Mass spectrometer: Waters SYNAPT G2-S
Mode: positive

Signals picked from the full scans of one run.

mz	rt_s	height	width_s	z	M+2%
273.167	635	1.9e3	244	-	-
338.285	635	7.4e2	20	-	-
331.209	635	5.7e2	93	-	-
352.102	635	3.5e2	80	-	-
190.097	635	3.3e2	191	-	-
229.106	635	3.2e2	104	-	-
287.145	635	3.1e2	44	-	-
582.860	639	6.0e2	40	-	-
381.111	639	5.8e2	56	-	-
159.093	639	3.9e2	43	-	-
135.003	639	3.3e2	132	-	-
377.177	639	3.0e2	68	-	-
192.114	639	2.9e2	31	-	-
207.097	639	2.7e2	41	-	-
172.113	639	2.3e2	69	-	-
638.213	643	1.8e3	12	1	-
553.381	643	1.3e3	20	2	-
566.888	643	3.7e2	61	-	-
404.014	643	3.5e2	28	-	-
157.084	643	3.3e2	72	-	-
257.101	643	2.8e2	44	-	-
801.697	643	2.3e2	36	-	-
493.223	643	2.3e2	23	-	-
271.188	647	7.2e2	117	-	-
180.113	647	5.2e2	33	-	-
154.098	647	3.6e2	44	-	-
370.868	647	3.6e2	79	-	-
834.748	647	3.2e2	40	-	-
194.132	647	2.6e2	31	-	-
359.201	647	2.6e2	28	-	-
202.135	647	2.2e2	23	-	-
338.341	651	1.8e3	24	-	-
179.064	651	1.2e3	244	-	-
189.113	651	4.8e2	104	-	-
650.853	651	4.7e2	68	-	-
190.109	651	3.2e2	56	-	-
163.098	656	9.7e2	48	-	-
271.151	656	7.6e2	92	-	-
509.317	656	6.0e2	25	-	-
227.126	656	4.6e2	137	-	-
175.132	656	4.1e2	129	-	-
383.125	656	3.6e2	16	-	-
494.809	656	3.5e2	40	-	-
164.107	656	3.5e2	63	-	-
367.150	656	3.1e2	28	-	-
366.138	656	3.0e2	103	-	-
803.645	656	2.7e2	28	-	-
640.818	656	2.4e2	31	-	-
395.239	656	2.1e2	28	-	-
606.783	656	2.1e2	61	-	-
457.271	659	2.8e3	20	1	-
441.297	659	2.4e3	20	1	-
582.399	659	1.8e3	16	-	-
144.081	659	5.1e2	96	-	-
347.131	659	4.6e2	48	-	-
249.049	659	4.1e2	100	-	-
274.098	659	4.0e2	48	-	-
674.766	659	2.0e2	36	-	-
124.076	659	2.0e2	40	-	-
152.119	662	7.8e2	195	-	-
177.113	662	5.2e2	28	-	-
204.125	662	4.0e2	112	-	-
498.903	662	3.4e2	72	-	-
294.938	662	3.4e2	40	-	-
698.767	662	3.1e2	52	-	-
181.108	662	2.1e2	36	-	-
173.109	662	1.9e2	36	-	-
152.108	662	1.8e2	31	-	-
165.103	667	5.1e2	36	-	-
557.099	667	4.1e2	43	-	-
445.166	667	3.0e2	64	-	-
421.146	671	6.9e2	44	-	-
326.886	671	6.4e2	91	-	-
559.090	671	3.2e2	31	-	-
134.097	671	3.1e2	76	-	-
656.796	671	3.0e2	72	-	-
725.298	671	2.7e2	36	-	-
461.138	671	2.5e2	39	-	-
401.141	671	1.8e2	24	-	-
402.818	671	1.6e2	49	-	-
274.171	675	3.9e2	100	-	-
405.173	679	9.4e2	221	-	-
165.139	679	3.6e2	41	-	-
259.153	679	2.9e2	24	-	-
782.728	679	2.7e2	31	-	-
121.076	679	2.5e2	36	-	-
172.099	679	2.2e2	28	-	-
174.128	684	1.2e3	256	-	-
441.109	684	4.8e2	31	-	-
292.072	684	3.8e2	92	-	-
126.111	684	2.8e2	28	-	-
617.247	684	2.8e2	52	-	-
536.792	684	2.8e2	36	-	-
118.066	684	2.4e2	92	-	-
305.100	684	2.3e2	20	-	-
259.081	684	2.2e2	33	-	-
191.117	684	2.1e2	31	-	-
457.079	684	2.0e2	20	-	-
389.095	687	9.0e2	31	-	-
130.066	687	5.8e2	264	-	-
174.103	687	5.1e2	95	-	-
593.220	687	4.2e2	125	-	-
425.134	687	4.0e2	36	-	-
271.191	687	3.8e2	31	-	-
565.234	687	3.2e2	39	-	-
124.076	687	2.9e2	28	-	-
509.095	687	2.4e2	36	-	-
113.071	687	2.2e2	64	-	-
181.096	687	2.1e2	67	-	-
221.075	687	1.9e2	23	-	-
373.121	690	1.7e3	31	1	-
357.147	690	1.6e3	41	1	-
236.167	690	4.7e2	136	-	-
156.043	690	3.5e2	111	-	-
329.229	690	3.2e2	92	-	-
533.219	690	3.0e2	103	-	-
359.206	690	2.6e2	20	-	-
122.073	690	2.4e2	56	-	-
420.887	690	2.3e2	44	-	-
329.208	690	2.2e2	16	-	-
431.391	690	2.1e2	64	-	-
202.134	690	1.9e2	31	-	-
150.067	690	1.6e2	41	-	-
817.666	695	7.2e2	123	-	-
216.126	695	4.6e2	23	-	-
640.947	695	4.2e2	24	-	-
845.690	695	4.1e2	28	-	-
650.856	695	3.1e2	39	-	-
653.284	695	3.0e2	44	-	-
313.162	695	2.6e2	108	-	-
178.110	695	2.4e2	23	-	-
637.242	695	2.0e2	28	-	-
779.147	699	1.1e3	20	-	-
758.222	699	5.5e2	16	-	-
818.767	699	4.6e2	24	-	-
261.073	699	3.0e2	41	-	-
834.738	699	2.9e2	56	-	-
257.098	699	2.8e2	72	-	-
350.254	699	2.6e2	28	-	-
550.627	699	2.4e2	44	-	-
287.146	699	2.3e2	39	-	-
780.149	703	8.8e2	21	1	-
190.135	703	4.8e2	148	-	-
194.129	703	4.2e2	103	-	-
587.245	703	3.8e2	39	-	-
316.182	703	2.8e2	43	-	-
218.141	703	2.0e2	44	-	-
151.098	707	3.8e2	128	-	-
157.084	707	3.4e2	31	-	-
155.155	707	2.8e2	159	-	-
218.129	707	2.7e2	48	-	-
391.159	707	2.4e2	43	-	-
553.227	707	1.9e2	28	-	-
421.148	711	6.4e2	39	-	-
317.049	711	3.6e2	69	-	-
412.844	711	3.5e2	28	-	-
353.209	711	3.3e2	120	-	-
313.235	711	3.0e2	87	-	-
164.128	711	2.5e2	24	-	-
126.078	711	2.0e2	39	-	-
683.289	711	2.0e2	36	-	-
646.755	711	1.9e2	31	-	-
173.107	711	1.7e2	52	-	-
530.846	715	7.6e2	108	-	-
350.267	715	3.0e2	77	-	-
656.786	715	2.4e2	23	-	-
819.677	715	2.2e2	31	-	-
609.765	715	2.0e2	28	-	-
705.129	715	2.0e2	43	-	-
104.959	715	1.5e2	28	-	-
137.108	718	9.7e2	232	-	-
231.121	718	4.2e2	184	-	-
182.191	718	3.7e2	96	-	-
352.898	718	3.6e2	36	-	-
240.003	718	3.5e2	152	-	-
377.210	718	3.3e2	64	-	-
846.701	718	3.2e2	103	-	-
164.144	718	2.9e2	120	-	-
150.092	718	2.9e2	36	-	-
520.815	718	2.8e2	31	-	-
430.245	718	2.7e2	48	-	-
126.112	718	2.4e2	28	-	-
189.052	718	2.4e2	33	-	-
229.108	718	2.2e2	28	-	-
192.137	718	1.8e2	24	-	-
537.355	723	1.4e3	28	-	-
381.110	723	7.2e2	35	-	-
289.126	723	6.7e2	92	-	-
139.098	723	5.3e2	159	-	-
148.112	723	4.9e2	92	-	-
201.113	723	4.1e2	60	-	-
283.225	723	3.5e2	100	-	-
606.778	723	3.4e2	36	-	-
245.115	723	3.3e2	123	-	-
435.169	723	3.0e2	80	-	-
378.124	723	2.5e2	107	-	-
366.056	723	2.1e2	33	-	-
168.138	723	2.0e2	28	-	-
259.904	723	1.6e2	24	-	-
509.199	726	4.6e2	95	-	-
